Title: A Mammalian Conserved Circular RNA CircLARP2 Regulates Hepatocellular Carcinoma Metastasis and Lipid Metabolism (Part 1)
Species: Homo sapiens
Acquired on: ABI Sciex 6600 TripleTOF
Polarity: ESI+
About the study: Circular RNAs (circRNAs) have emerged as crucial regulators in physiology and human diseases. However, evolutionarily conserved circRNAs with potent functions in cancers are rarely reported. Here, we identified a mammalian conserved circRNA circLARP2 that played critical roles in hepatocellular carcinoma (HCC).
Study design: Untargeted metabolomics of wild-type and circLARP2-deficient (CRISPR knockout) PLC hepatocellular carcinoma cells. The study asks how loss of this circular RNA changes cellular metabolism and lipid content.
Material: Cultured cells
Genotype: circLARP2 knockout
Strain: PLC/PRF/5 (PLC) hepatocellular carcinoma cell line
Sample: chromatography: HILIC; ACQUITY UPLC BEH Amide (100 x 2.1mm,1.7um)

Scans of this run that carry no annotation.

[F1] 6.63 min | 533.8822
- 192.0266 | 67
- 415.8797 | 33
- 474.8741 | 100

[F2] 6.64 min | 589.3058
- 70.0611 | 25
- 315.1040 | 50
- 358.1565 | 25
- 459.1413 | 25
- 460.1536 | 75
- 487.2578 | 25
- 571.1665 | 25
- 571.2202 | 25
- 589.2989 | 100

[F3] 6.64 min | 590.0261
- 152.0678 | 10
- 207.9997 | 30
- 399.0148 | 10
- 405.0161 | 20
- 405.0387 | 10
- 420.9991 | 40
- 421.0193 | 10
- 434.9936 | 10
- 442.9901 | 10
- 461.1308 | 10
- 461.1549 | 20
- 461.1640 | 10
- 572.1644 | 10
- 573.0151 | 10
- 573.2808 | 10
- 590.0189 | 100

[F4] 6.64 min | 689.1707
- 160.0491 | 40
- 176.0608 | 20
- 235.0209 | 20
- 242.1859 | 20
- 280.0220 | 20
- 280.0361 | 20
- 352.0897 | 40
- 352.1134 | 20
- 355.0623 | 80
- 355.0994 | 40
- 380.0735 | 60
- 455.0704 | 20
- 455.0974 | 60
- 455.1244 | 20
- 530.1202 | 100
- 530.1331 | 100
- 534.0098 | 20
- 554.0813 | 20
- 639.3059 | 20
- 645.3104 | 20
- 689.1709 | 60

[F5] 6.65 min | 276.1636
- 60.0547 | 67
- 70.0658 | 100
- 72.0869 | 67
- 84.0792 | 33
- 86.0335 | 33
- 99.0571 | 67
- 102.0926 | 33
- 116.0706 | 33
- 129.1056 | 67
- 130.0862 | 33
- 158.0854 | 33
- 175.1093 | 33
- 175.1279 | 67

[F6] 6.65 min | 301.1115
- 70.0552 | 33
- 70.0635 | 100
- 84.0406 | 67
- 84.0470 | 33
- 99.0515 | 33
- 152.0470 | 67
- 169.0760 | 67

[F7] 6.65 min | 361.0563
- 60.0427 | 3
- 70.0635 | 14
- 72.0773 | 3
- 100.0442 | 8
- 112.0874 | 3
- 113.0714 | 3
- 114.1003 | 3
- 115.0811 | 5
- 115.0871 | 8
- 116.0509 | 3
- 116.0721 | 8
- 117.0719 | 3
- 129.1088 | 3
- 130.0461 | 3
- 145.0511 | 3
- 158.0907 | 8
- 169.0504 | 3
- 169.0668 | 8
- 169.9944 | 5
- 170.0018 | 5
- 170.0073 | 5
- 173.0846 | 3
- 175.1297 | 5
- 198.0869 | 14
- 214.0069 | 100
- 215.1163 | 8
- 252.1089 | 5
- 315.1339 | 11

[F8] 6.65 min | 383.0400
- 40.9590 | 20
- 62.9796 | 20
- 156.0759 | 20
- 161.9874 | 20
- 174.0027 | 20
- 174.9958 | 20
- 192.0266 | 60
- 203.0481 | 20
- 206.0910 | 20
- 207.9774 | 20
- 213.9946 | 100
- 227.0627 | 20
- 235.9805 | 20
- 249.0437 | 20
- 254.0045 | 40
- 323.1191 | 20
- 323.1418 | 20
- 338.0855 | 20
- 365.1553 | 20
- 365.9989 | 40

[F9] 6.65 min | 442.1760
- 98.0179 | 25
- 142.0408 | 25
- 148.0621 | 25
- 195.0764 | 75
- 221.0826 | 50
- 221.0993 | 25
- 226.0770 | 50
- 239.0927 | 50
- 239.1057 | 75
- 244.0681 | 50
- 244.0834 | 50
- 299.1230 | 25
- 321.0335 | 25
- 345.0900 | 25
- 345.1056 | 50
- 345.1239 | 100
- 345.1500 | 50

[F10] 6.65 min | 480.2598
- 58.0645 | 8
- 70.0623 | 8
- 72.0809 | 25
- 127.0810 | 8
- 129.1407 | 8
- 146.1702 | 8
- 155.1119 | 8
- 155.1259 | 17
- 172.1411 | 8
- 186.0049 | 17
- 186.0126 | 8
- 197.0953 | 8
- 217.0684 | 8
- 233.1354 | 25
- 245.1406 | 8
- 286.1835 | 8
- 304.2118 | 25
- 315.0317 | 17
- 315.0491 | 17
- 316.1800 | 8
- 316.2025 | 8
- 321.2148 | 8
- 321.2500 | 17
- 333.0505 | 17
- 402.2888 | 17
- 409.1896 | 25
- 463.2213 | 17
- 480.2666 | 100

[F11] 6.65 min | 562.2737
- 156.0830 | 50
- 220.0120 | 50
- 414.9660 | 100
- 545.2290 | 50
- 545.2520 | 100

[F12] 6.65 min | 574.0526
- 136.0593 | 50
- 192.0208 | 25
- 405.0161 | 100
- 405.0387 | 75
- 418.9459 | 25
- 427.0032 | 50
- 427.0235 | 25
- 428.0201 | 75
- 524.0421 | 25
- 557.0225 | 50
- 557.0556 | 25

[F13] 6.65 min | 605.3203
- 379.2548 | 100

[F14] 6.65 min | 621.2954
- 395.1841 | 100

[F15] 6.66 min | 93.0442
- 52.0200 | 33
- 64.0210 | 33
- 66.0380 | 100

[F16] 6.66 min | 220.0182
- 62.9819 | 100
- 88.0394 | 33
- 96.0427 | 33
- 104.9910 | 33

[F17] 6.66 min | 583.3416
- 129.1073 | 2
- 144.0966 | 2
- 161.1266 | 10
- 161.1337 | 5
- 169.1291 | 2
- 197.1171 | 2
- 199.1128 | 2
- 227.0988 | 5
- 227.1115 | 7
- 227.1179 | 5
- 324.1381 | 2
- 324.1608 | 5
- 324.1785 | 2
- 357.2478 | 36
- 395.2319 | 7
- 423.2080 | 5
- 423.2398 | 5
- 468.2801 | 2
- 486.2846 | 5
- 486.3032 | 5
- 547.2919 | 2
- 547.3380 | 5
- 581.5270 | 5
- 581.5405 | 2
- 583.3447 | 100

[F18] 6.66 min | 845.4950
- 357.2531 | 100
- 583.3413 | 100
- 583.3787 | 100
- 717.3914 | 100

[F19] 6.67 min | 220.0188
- 62.9819 | 100
- 88.9939 | 50
- 104.9910 | 100
- 104.9982 | 100
- 205.1562 | 100

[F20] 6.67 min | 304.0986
- 111.1106 | 100
- 128.0667 | 100
- 154.0532 | 100
- 184.0592 | 100

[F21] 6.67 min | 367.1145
- 70.0635 | 22
- 104.0041 | 4
- 104.9924 | 13
- 116.0722 | 9
- 127.0906 | 13
- 138.9811 | 4
- 146.0158 | 13
- 146.0277 | 9
- 150.9747 | 4
- 155.0805 | 17
- 165.9823 | 9
- 166.0004 | 4
- 167.0122 | 4
- 168.0089 | 100
- 178.9835 | 4
- 188.0248 | 9
- 192.0092 | 4
- 202.0083 | 9
- 213.1240 | 17
- 220.0163 | 9
- 250.0539 | 17
- 260.0377 | 9
- 262.0674 | 9
- 270.1453 | 13
- 277.0648 | 9
- 321.0413 | 9
- 323.0688 | 9
- 323.0789 | 9

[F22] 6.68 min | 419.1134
- 71.0882 | 4
- 81.0430 | 12
- 122.0670 | 100
- 126.0408 | 42
- 129.0912 | 4
- 144.0408 | 8
- 144.0543 | 4
- 242.0022 | 4
- 243.0023 | 4
- 244.0022 | 4
- 298.0425 | 28
- 298.0522 | 16
- 362.0443 | 8
- 419.1098 | 4

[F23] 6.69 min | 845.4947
- 717.4133 | 3
- 827.4468 | 2
- 828.4738 | 2
- 842.8293 | 2
- 845.4913 | 100

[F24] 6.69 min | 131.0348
- 41.0399 | 50
- 42.0416 | 100
- 42.0453 | 50
- 56.0499 | 100
- 56.0551 | 50
- 57.0474 | 50
- 57.0538 | 100
- 84.0457 | 50
- 85.0354 | 50
- 85.0497 | 100

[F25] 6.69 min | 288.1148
- 70.0646 | 50
- 110.0687 | 100
- 110.0761 | 50
- 156.0742 | 100

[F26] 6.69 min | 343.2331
- 56.0467 | 25
- 70.0635 | 75
- 84.0805 | 100
- 85.0251 | 25
- 95.0619 | 50
- 123.0970 | 50
- 129.1024 | 25
- 133.0649 | 25
- 150.0918 | 25
- 150.1039 | 25
- 209.0894 | 25
- 209.1260 | 25
- 211.0814 | 25
- 211.1100 | 50
- 211.1202 | 50
- 211.1304 | 25
- 215.1266 | 50
- 246.1294 | 25
- 263.1397 | 50

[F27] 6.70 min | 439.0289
- 70.0623 | 6
- 104.0069 | 6
- 213.1136 | 6
- 220.0203 | 13
- 223.9816 | 6
- 241.2508 | 6
- 242.0022 | 100
- 323.9911 | 13
- 324.0164 | 13
- 421.0798 | 6

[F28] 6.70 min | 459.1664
- 70.0646 | 33
- 116.0660 | 33
- 129.0960 | 33
- 172.1079 | 33
- 197.0893 | 33
- 197.1110 | 33
- 198.0967 | 33
- 239.0449 | 33
- 256.0848 | 100
- 260.2097 | 33
- 271.1553 | 33
- 285.0910 | 33
- 285.1598 | 33
- 309.1359 | 33
- 316.1925 | 33
- 331.1171 | 67
- 331.2117 | 33
- 342.1282 | 33
- 343.1713 | 33
- 344.1690 | 67
- 362.1726 | 33
- 425.1120 | 33
- 441.2173 | 67
- 442.1328 | 100
- 442.1653 | 100
- 442.2362 | 67

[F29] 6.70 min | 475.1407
- 129.1024 | 25
- 130.1006 | 25
- 300.0278 | 50
- 327.9413 | 25
- 458.1091 | 25
- 475.1405 | 100

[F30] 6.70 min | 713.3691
- 169.1289 | 8
- 280.0854 | 8
- 314.1568 | 8
- 395.2176 | 8
- 411.2017 | 15
- 411.2245 | 23
- 492.2708 | 8
- 510.2946 | 100

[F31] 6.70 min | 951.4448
- 951.3555 | 12
- 951.4551 | 100
- 951.4941 | 82
- 951.5982 | 12

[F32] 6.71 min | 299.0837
- 85.0731 | 50
- 170.0422 | 100
- 170.0513 | 50

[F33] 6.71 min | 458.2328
- 70.0635 | 4
- 72.0845 | 4
- 112.0830 | 4
- 115.0902 | 11
- 116.0646 | 18
- 129.1057 | 4
- 130.0510 | 4
- 140.0766 | 4
- 172.1081 | 11
- 172.1173 | 7
- 180.0661 | 4
- 197.0974 | 18
- 221.0033 | 4
- 255.1414 | 7
- 286.1527 | 4
- 301.1463 | 4
- 308.1141 | 4
- 308.1437 | 7
- 312.1502 | 4
- 315.1765 | 11
- 326.1474 | 4
- 326.1626 | 7
- 343.1585 | 18
- 361.1601 | 15
- 361.1788 | 18
- 440.2116 | 7
- 440.2382 | 7
- 458.2297 | 100

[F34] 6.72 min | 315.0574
- 184.0649 | 100

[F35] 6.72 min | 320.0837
- 72.0798 | 50
- 88.0196 | 100
- 114.0613 | 50
- 130.0414 | 50
- 162.0233 | 100
- 195.0019 | 50

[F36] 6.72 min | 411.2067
- 70.0623 | 67
- 86.0923 | 33
- 86.1001 | 33
- 110.0585 | 33
- 146.9750 | 67
- 146.9801 | 33
- 148.9767 | 33
- 148.9921 | 33
- 175.1187 | 67
- 191.9917 | 67
- 214.0050 | 100
- 220.0184 | 67
- 226.0623 | 33
- 228.0782 | 67
- 228.0867 | 33
- 235.9677 | 33
- 235.9872 | 67
- 237.0894 | 33
- 241.9915 | 100
- 274.1324 | 33
- 296.0108 | 67
- 296.0253 | 33
- 375.0006 | 33
- 394.2017 | 33
- 411.2106 | 67

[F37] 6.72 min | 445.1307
- 129.1025 | 100
- 259.0777 | 100
- 325.0925 | 100
- 428.0960 | 50

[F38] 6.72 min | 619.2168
- 191.1048 | 50
- 201.0986 | 50
- 277.0461 | 100
- 499.2012 | 50
- 575.9625 | 50
- 601.2818 | 50
- 603.2406 | 100

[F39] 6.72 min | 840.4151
- 526.2451 | 100
- 698.3393 | 50
- 750.6676 | 50

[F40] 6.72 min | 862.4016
- 732.0728 | 7
- 862.3937 | 100

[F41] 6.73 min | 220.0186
- 60.0417 | 100
- 62.9886 | 100

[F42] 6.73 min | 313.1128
- 110.0734 | 100
- 149.0180 | 5
- 152.0767 | 53
- 180.0776 | 9
- 180.0871 | 5

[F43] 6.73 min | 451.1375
- 248.1091 | 33
- 314.0627 | 33
- 314.0777 | 67
- 331.0998 | 67
- 358.1145 | 33
- 429.1496 | 100
- 433.1090 | 33
- 434.1010 | 67
- 434.1156 | 33
- 451.1318 | 100

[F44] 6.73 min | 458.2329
- 70.0612 | 21
- 70.0683 | 21
- 102.0530 | 10
- 112.0786 | 10
- 112.0890 | 10
- 115.0858 | 21
- 116.0662 | 31
- 130.0464 | 10
- 139.0558 | 10
- 140.0801 | 21
- 169.0525 | 21
- 169.0616 | 10
- 172.1101 | 21
- 197.0976 | 83
- 197.1074 | 21
- 215.1188 | 21
- 301.1466 | 10
- 308.1342 | 21
- 315.1794 | 10
- 326.1554 | 21
- 343.1694 | 100
- 361.1525 | 10
- 361.1899 | 52
- 361.2112 | 10
- 399.1756 | 10
- 422.2060 | 10
- 440.2033 | 21
- 440.2357 | 21

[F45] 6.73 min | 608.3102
- 178.0637 | 5
- 445.2563 | 11
- 461.0200 | 5
- 488.2766 | 11
- 590.2520 | 5
- 590.3237 | 11
- 591.2562 | 5
- 591.2972 | 16
- 591.3553 | 11
- 599.2547 | 5
- 608.3116 | 100

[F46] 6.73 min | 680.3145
- 429.0244 | 50
- 543.0436 | 50
- 608.3255 | 50
- 608.3497 | 100

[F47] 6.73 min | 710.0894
- 137.0596 | 33
- 137.0695 | 67
- 363.0082 | 33
- 363.0189 | 100
- 363.0537 | 67
- 381.0418 | 67
- 392.0345 | 67
- 417.1681 | 33
- 514.0099 | 33
- 557.0566 | 33
- 562.9258 | 33
- 575.0092 | 67
- 588.0623 | 33
- 692.0674 | 33
- 693.0621 | 67
- 693.0844 | 33

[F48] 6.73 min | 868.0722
- 348.0571 | 20
- 850.0591 | 20
- 868.0781 | 100

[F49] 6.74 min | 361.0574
- 70.0612 | 9
- 72.0763 | 9
- 98.9692 | 9
- 112.0400 | 9
- 115.0888 | 27
- 116.0465 | 9
- 116.0677 | 9
- 129.1026 | 9
- 130.0544 | 9
- 134.0607 | 27
- 140.0834 | 9
- 155.0789 | 9
- 158.0910 | 9
- 169.9984 | 9
- 170.0259 | 9
- 172.1083 | 9
- 175.1207 | 9
- 180.0644 | 9
- 201.1168 | 9
- 214.0155 | 100
- 215.1188 | 18
- 265.0974 | 9
- 283.9917 | 9
- 343.1589 | 9

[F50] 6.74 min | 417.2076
- 46.0661 | 22
- 70.0671 | 37
- 88.0368 | 22
- 88.0830 | 15
- 113.0656 | 7
- 115.0828 | 15
- 115.0888 | 7
- 116.0677 | 29
- 129.0531 | 7
- 133.0603 | 7
- 140.1133 | 7
- 141.0998 | 7
- 146.9701 | 7
- 158.0592 | 15
- 158.0663 | 7
- 158.0999 | 22
- 203.1466 | 100
- 212.1059 | 15
- 213.0812 | 15
- 226.0563 | 15
- 226.0689 | 15
- 231.1020 | 15
- 273.1170 | 29
- 283.1469 | 22
- 347.1559 | 15
- 354.1315 | 15
- 399.1896 | 22
- 399.2233 | 15

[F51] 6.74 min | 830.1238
- 435.1410 | 6
- 435.1879 | 11
- 461.0984 | 11
- 483.0677 | 73
- 581.0262 | 6
- 717.6744 | 6
- 830.1183 | 100
